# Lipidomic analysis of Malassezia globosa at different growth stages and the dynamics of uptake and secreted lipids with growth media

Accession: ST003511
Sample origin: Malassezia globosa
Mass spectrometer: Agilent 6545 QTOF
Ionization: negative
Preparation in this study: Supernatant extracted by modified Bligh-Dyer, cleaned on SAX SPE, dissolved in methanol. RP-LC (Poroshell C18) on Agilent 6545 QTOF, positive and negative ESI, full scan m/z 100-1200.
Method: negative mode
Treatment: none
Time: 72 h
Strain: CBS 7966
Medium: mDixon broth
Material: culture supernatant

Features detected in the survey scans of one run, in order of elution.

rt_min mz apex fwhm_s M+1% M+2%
7.48 235.023 1.1e3 3 - -
7.49 175.004 2.5e3 9 - -
7.49 231.011 9.4e2 2 - -
7.50 176.020 1.0e3 4 - -
7.50 516.326 9.4e2 9 - -
7.51 158.976 9.7e2 3 - -
7.51 457.262 9.5e2 7 - -
7.52 485.274 2.0e3 5 35 -
7.52 327.292 1.7e3 3 - -
7.52 265.149 1.5e3 4 - -
7.52 297.154 1.0e3 3 - -
7.53 451.327 2.5e3 3 34 -
7.53 440.270 2.5e3 5 - -
7.53 337.206 1.3e3 3 - -
7.53 413.255 1.1e3 4 - -
7.54 437.311 1.9e3 3 40 -
7.54 484.278 1.9e3 5 - -
7.54 282.285 1.4e3 2 - -
7.54 423.295 1.4e3 3 35 -
7.54 109.041 1.3e3 5 - -
7.54 415.327 1.3e3 4 - -
7.54 565.380 1.1e3 2 - -
7.54 415.269 1.0e3 4 - -
7.54 410.329 9.8e2 4 36 -
7.54 297.048 9.4e2 4 - -
7.55 223.030 2.3e3 4 - -
7.55 745.613 2.2e3 3 62 24
7.55 409.279 1.5e3 2 - -
7.55 349.238 1.3e3 3 - -
7.55 312.174 1.3e3 3 - -
7.55 421.229 1.2e3 2 - -
7.55 416.326 1.1e3 3 - -
7.55 412.258 9.3e2 4 - -
7.55 149.009 1.3e3 3 - -
7.55 451.294 1.3e3 6 - -
7.55 327.256 1.2e3 2 - -
7.55 299.027 1.2e3 3 - -
7.55 130.041 1.1e3 4 - -
7.55 313.218 1.0e3 3 - -
7.55 418.325 9.9e2 4 - -
7.56 223.028 2.2e3 4 - -
7.56 635.153 9.5e2 4 52 57
7.56 105.017 1.7e3 23 - -
7.57 442.271 1.1e3 4 - -
7.57 115.921 1.7e3 5 - -
7.57 468.266 9.9e2 3 - -
7.58 469.262 1.8e3 3 - -
7.58 116.026 1.2e3 3 - -
7.58 132.923 1.4e3 7 - -
7.60 149.005 1.1e3 6 - -
7.60 700.518 9.5e2 4 - -
7.61 182.988 1.8e3 8 - -
7.62 247.025 1.6e3 7 - -
7.65 230.014 1.1e3 5 - -
7.65 104.021 9.6e2 5 - -
7.67 220.028 1.3e3 4 - -
7.67 104.001 9.3e2 3 - -
7.68 246.027 1.7e3 3 - -
7.68 235.023 9.9e2 8 - -
7.71 282.253 1.1e3 5 - -
7.71 202.037 9.5e2 2 - -
7.72 128.999 1.4e3 2 - -
7.75 206.015 1.4e3 3 - -
7.75 193.012 1.3e3 3 - -
7.76 146.012 1.2e3 9 - -
7.77 284.268 1.1e3 6 - -
7.78 159.032 9.5e2 22 - -
7.78 113.003 1.7e3 6 - -
7.80 457.300 1.3e3 4 - -
7.82 160.011 1.0e3 5 - -
7.82 498.312 9.6e2 3 - -
7.83 234.026 1.1e3 3 - -
7.83 119.025 9.3e2 9 - -
7.85 156.015 9.9e2 4 - -
7.88 186.007 1.6e3 7 - -
7.90 231.011 9.8e2 7 - -
7.91 219.011 1.1e3 3 - -
7.91 149.004 1.0e3 4 - -
7.92 247.027 1.2e3 2 - -
7.92 747.619 1.2e3 12 - -
7.92 217.035 1.1e3 5 - -
7.93 220.027 1.0e3 7 - -
7.93 232.013 1.6e3 11 - -
7.94 605.408 1.6e3 3 31 -
7.95 173.011 1.2e3 4 - -
7.97 725.643 1.3e3 15 - -
7.97 158.036 9.9e2 5 - -
7.98 269.250 1.6e3 2 - -
7.99 585.253 1.0e3 3 - -
7.99 174.024 1.5e3 6 - -
7.99 762.602 1.0e3 5 - -
7.99 457.299 9.9e2 11 - -
8.01 262.039 1.1e3 4 - -
8.02 383.317 1.1e3 3 - -
8.04 765.569 1.8e3 4 45 -
8.05 245.029 1.3e3 2 - -
8.06 172.830 1.8e3 19 - -
8.06 104.997 1.2e3 9 - -
8.06 219.028 1.4e3 4 - -
8.07 132.013 1.7e3 4 - -
8.08 235.023 1.1e3 3 - -
8.08 231.013 9.9e2 4 - -
8.11 559.330 1.0e3 9 - -
8.12 221.025 9.2e2 7 - -
8.13 168.836 1.4e3 19 - -
8.13 233.029 1.0e3 9 - -
8.14 187.004 2.1e3 4 - -
8.14 983.992 9.8e2 5 - -
8.16 156.015 9.9e2 5 - -
8.16 176.006 9.2e2 10 - -
8.17 249.021 2.2e3 17 - -
8.17 191.016 1.4e3 11 - -
8.18 136.863 1.6e3 5 - -
8.18 190.019 1.3e3 5 - -
8.18 160.009 1.0e3 11 - -
8.21 709.152 1.1e3 20 - -
8.21 159.021 9.4e2 7 - -
8.24 116.928 1.0e3 6 - -
8.24 177.017 9.5e2 15 - -
8.26 182.988 1.8e3 5 - -
8.26 112.006 1.7e3 4 - -
8.27 207.010 1.2e3 6 - -
8.28 231.013 1.1e3 10 - -
8.28 155.018 9.3e2 3 - -
8.28 770.521 1.4e3 4 44 -
8.29 262.038 9.9e2 5 - -
8.29 247.061 9.4e2 5 - -
8.31 686.539 1.2e3 4 47 -
8.34 175.021 2.1e3 19 - -
8.34 443.351 9.3e2 4 - -
8.35 170.833 1.9e3 5 - -
8.36 218.929 1.8e3 2 - -
8.36 235.024 1.0e3 4 - -
8.36 189.022 9.4e2 6 - -
8.36 125.900 1.4e3 6 - -
8.37 231.015 9.6e2 4 - -
8.38 220.028 1.1e3 3 - -
8.39 160.008 1.2e3 3 - -
8.39 233.030 1.0e3 1 - -
8.40 149.004 1.0e3 14 - -
8.41 123.902 1.6e3 5 - -
8.41 218.032 1.2e3 12 - -
8.41 231.013 1.2e3 9 - -
8.42 104.997 1.1e3 5 - -
8.42 203.034 9.4e2 4 - -
8.43 103.002 1.7e3 5 - -
8.43 148.008 1.3e3 2 - -
8.43 248.025 2.1e3 9 - -
8.44 147.009 1.8e3 8 - -
8.44 186.007 1.8e3 2 - -
8.45 129.004 1.1e3 3 - -
8.45 129.021 1.6e3 13 - -
8.45 191.015 1.3e3 2 - -
8.45 174.828 1.0e3 5 - -
8.46 202.998 9.4e2 3 - -
8.47 796.535 1.1e3 3 - -
8.47 245.030 1.0e3 6 - -
8.48 128.999 1.0e3 17 - -
8.48 805.985 9.3e2 5 - -
8.49 233.009 2.3e3 11 - -
8.49 233.030 9.6e2 2 - -
8.50 143.901 1.5e3 3 - -
8.51 207.010 1.0e3 8 - -
8.56 684.523 1.2e3 3 57 -
8.57 220.012 9.4e2 3 - -
8.58 221.023 1.1e3 4 - -
8.58 156.014 1.1e3 7 - -
8.58 173.010 1.1e3 6 - -
8.60 461.310 1.0e3 7 - -
8.62 160.010 9.4e2 5 - -
8.64 531.318 1.1e3 31 47 -
8.67 133.010 1.8e3 17 - -
8.67 458.280 1.3e3 6 - -
8.67 470.281 1.2e3 5 - -
8.67 121.041 9.3e2 3 - -
8.68 311.170 2.4e3 5 23 -
8.68 442.285 1.9e3 4 - -
8.68 459.328 1.5e3 6 - -
8.68 465.342 1.1e3 3 - -
8.68 416.327 1.0e3 5 - -
8.68 166.042 1.0e3 2 - -
8.68 239.060 2.2e3 2 - -
8.68 417.323 2.1e3 4 - -
8.68 471.277 1.6e3 6 - -
8.68 313.080 1.5e3 3 - -
8.68 223.029 1.3e3 3 - -
8.68 460.332 1.0e3 4 - -
8.69 293.179 1.7e3 5 - -
8.69 479.358 1.6e3 3 - -
8.69 459.278 1.4e3 5 - -
8.69 485.295 9.5e2 3 - -
8.69 415.270 1.3e3 5 - -
8.69 116.026 1.1e3 5 - -
8.70 445.279 1.0e3 6 - -
8.70 217.035 9.8e2 13 - -
8.73 109.041 1.2e3 3 - -
8.73 206.015 1.1e3 1 - -
8.73 192.015 1.1e3 3 - -
8.74 112.006 2.0e3 2 - -
8.74 161.004 9.4e2 5 - -
